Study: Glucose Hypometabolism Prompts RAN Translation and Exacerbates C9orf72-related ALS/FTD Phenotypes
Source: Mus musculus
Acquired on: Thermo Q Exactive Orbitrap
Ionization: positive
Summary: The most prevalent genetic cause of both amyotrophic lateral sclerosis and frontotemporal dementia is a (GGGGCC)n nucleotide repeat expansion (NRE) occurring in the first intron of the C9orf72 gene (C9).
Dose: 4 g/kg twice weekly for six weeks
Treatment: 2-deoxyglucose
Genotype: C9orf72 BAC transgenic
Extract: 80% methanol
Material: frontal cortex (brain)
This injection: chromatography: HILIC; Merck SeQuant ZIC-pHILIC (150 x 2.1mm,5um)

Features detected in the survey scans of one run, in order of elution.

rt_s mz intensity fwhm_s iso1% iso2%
400 245.149 9.5e4 10 - -
400 285.154 8.1e4 9 - -
400 187.095 7.6e4 10 - -
400 208.093 7.0e4 9 - -
400 107.049 6.6e4 10 - -
400 148.075 6.1e4 9 - -
400 141.102 6.0e4 16 - -
400 143.117 5.3e4 16 - -
400 438.236 4.5e4 11 - -
400 319.196 4.4e4 5 - -
400 286.085 4.3e4 8 - -
400 226.023 4.2e4 10 - -
400 158.081 4.1e4 70 - -
400 96.063 4.0e4 81 - -
400 185.114 3.9e4 21 - -
400 175.118 3.9e4 9 - -
400 249.050 3.6e4 8 - -
400 79.989 3.6e4 18 - -
401 144.080 3.9e5 11 - -
401 190.086 2.7e5 10 14 -
401 302.123 2.6e5 9 - -
401 412.166 1.7e5 12 - -
401 167.083 1.6e5 11 - -
401 149.059 1.5e5 11 - -
401 131.049 1.5e5 10 - -
401 237.106 1.1e5 8 - -
401 155.117 1.0e5 57 - -
401 312.992 8.3e4 11 - -
401 139.086 5.9e4 34 - -
401 270.147 5.7e4 14 - -
401 142.097 5.6e4 6 - -
401 260.159 5.6e4 18 - -
401 362.205 5.2e4 11 - -
401 172.096 4.7e4 11 - -
401 310.175 4.5e4 7 - -
401 186.061 4.5e4 7 - -
401 172.075 4.0e4 11 - -
401 210.169 3.9e4 22 - -
401 121.077 3.6e4 10 - -
402 104.070 5.2e5 57 5 -
402 201.038 2.8e5 9 - -
402 363.704 2.6e5 12 30 -
402 189.078 2.2e5 9 - -
402 164.091 1.5e5 10 - -
402 85.028 9.9e4 4 - -
402 161.107 9.0e4 9 - -
402 146.081 8.1e4 16 - -
402 226.090 8.0e4 10 - -
402 261.144 7.0e4 6 - -
402 229.071 6.9e4 7 - -
402 305.091 6.1e4 11 - -
402 328.222 3.9e4 8 - -
403 212.102 4.7e5 11 - -
403 166.078 3.3e5 12 - -
403 151.144 2.4e5 9 - -
403 174.148 1.3e5 26 - -
403 117.102 1.2e5 10 - -
403 230.044 9.4e4 11 - -
403 246.144 7.0e4 7 - -
403 188.082 5.6e4 9 - -
403 73.039 5.3e4 6 - -
403 169.060 5.0e4 12 - -
403 285.102 4.7e4 11 - -
403 321.101 4.4e4 5 - -
403 208.990 4.3e4 16 - -
403 119.060 4.2e4 20 - -
403 240.065 3.9e4 11 - -
405 205.120 5.9e5 6 - -
405 154.086 1.2e5 23 - -
405 100.112 9.9e4 39 - -
405 613.279 7.4e4 7 - -
406 299.243 1.6e5 15 - -
406 363.123 9.1e4 16 - -
406 156.101 6.1e4 7 - -
406 113.107 6.0e4 52 - -
407 85.028 3.1e5 6 - -
407 102.091 2.3e5 10 - -
407 126.127 1.5e5 141 - -
407 199.039 1.5e5 38 - -
407 86.060 1.2e5 82 - -
407 139.122 6.6e4 18 - -
408 223.057 1.9e5 37 - -
408 206.077 1.1e5 25 - -
408 133.076 3.5e4 66 - -
409 263.156 1.1e5 10 - -
409 179.137 7.1e4 21 - -
409 320.069 3.6e4 13 - -
411 85.028 3.4e5 11 - -
411 140.001 2.5e5 37 - -
411 206.100 2.0e5 11 - -
411 407.237 1.9e5 10 - -
411 372.317 1.2e5 112 - -
411 134.106 1.1e5 12 - -
411 124.075 9.7e4 16 - -
411 211.111 9.1e4 9 - -
411 162.112 4.1e4 11 - -
412 145.071 5.8e5 12 - -
412 145.049 3.9e5 15 - -
412 132.107 2.3e5 11 - -
412 88.112 1.9e5 20 - -
412 132.106 1.5e5 11 - -
412 416.190 1.1e5 16 - -
412 289.136 8.1e4 7 - -
412 344.097 6.5e4 7 - -
413 226.104 4.0e5 13 20 -
413 431.182 2.7e5 12 - -
413 165.050 2.4e5 42 - -
413 268.111 2.2e5 13 - -
413 303.071 1.3e5 12 - -
413 326.125 1.2e5 6 - -
413 162.098 1.2e5 10 - -
413 106.086 1.1e5 12 - -
413 507.167 7.8e4 7 - -
413 176.065 7.4e4 5 - -
414 112.050 2.0e5 15 - -
414 204.156 1.3e5 13 - -
414 204.149 1.1e5 18 - -
414 112.075 1.0e5 10 - -
414 271.095 7.8e4 7 - -
414 385.074 5.9e4 10 - -
416 178.133 6.0e5 22 - -
416 187.068 3.8e5 9 - -
416 227.076 1.8e5 9 - -
416 127.072 8.0e4 7 - -
416 173.091 7.7e4 15 - -
417 222.004 1.4e5 41 - -
417 257.096 1.1e5 9 - -
417 186.112 9.2e4 12 - -
417 184.063 9.1e4 9 - -
417 202.118 7.9e4 11 - -
417 231.059 7.8e4 7 - -
417 371.149 6.1e4 4 - -
417 310.175 5.6e4 12 - -
417 198.168 4.8e4 16 - -
417 167.048 4.8e4 10 - -
418 102.091 5.4e5 17 9 -
418 108.080 2.0e5 33 - -
418 160.096 1.9e5 13 - -
418 473.183 1.8e5 11 29 -
418 226.047 6.4e4 7 - -
419 313.050 1.5e5 9 - -
419 235.114 9.7e4 10 - -
419 400.181 9.3e4 6 - -
419 359.149 8.6e4 5 - -
419 103.086 7.6e4 7 - -
419 292.065 7.6e4 9 - -
419 226.143 6.8e4 19 - -
419 209.091 6.5e4 9 - -
419 370.170 6.3e4 6 - -
419 499.138 5.6e4 9 - -
419 362.205 4.5e4 13 - -
419 164.081 4.4e4 5 - -
420 118.081 4.1e5 7 - -
420 239.099 1.4e5 10 - -
420 321.201 1.2e5 9 - -
420 408.081 1.2e5 9 - -
420 288.190 1.0e5 8 - -
420 208.153 9.7e4 13 - -
420 122.547 9.3e4 7 - -
420 217.154 8.7e4 6 - -
420 181.162 8.3e4 104 - -
420 372.150 7.9e4 6 - -
420 118.079 7.9e4 10 - -
420 224.127 6.6e4 27 - -
420 125.107 5.6e4 10 - -
420 122.060 5.3e4 10 - -
420 140.070 4.5e4 10 - -
422 217.117 3.6e5 10 - -
422 162.075 2.8e5 10 - -
422 235.164 1.1e5 7 - -
422 275.170 1.0e5 10 - -
422 154.072 8.4e4 11 - -
422 118.077 7.8e4 5 - -
422 581.130 7.7e4 6 - -
422 177.136 7.4e4 8 - -
422 118.096 6.6e4 5 - -
422 190.107 6.6e4 11 - -
422 635.134 5.9e4 5 - -
422 373.060 5.6e4 5 - -
422 209.127 5.5e4 12 - -
422 118.075 5.5e4 5 - -
422 157.097 4.6e4 7 - -
423 258.130 4.8e5 11 - -
423 242.099 2.5e5 10 - -
423 255.144 1.9e5 18 - -
423 137.052 1.2e5 10 - -
423 215.138 1.2e5 12 - -
423 201.159 7.0e4 8 - -
423 281.148 5.8e4 9 - -
423 217.103 4.9e4 10 - -
423 236.134 4.5e4 11 - -
424 502.155 1.0e5 10 - -
424 165.113 7.5e4 14 - -
425 134.026 3.7e5 13 - -
425 575.122 2.5e5 14 22 12
425 567.134 1.5e5 6 - -
425 206.077 1.4e5 18 - -
425 202.107 1.1e5 10 - -
425 160.061 8.2e4 8 - -
425 499.119 7.6e4 8 - -
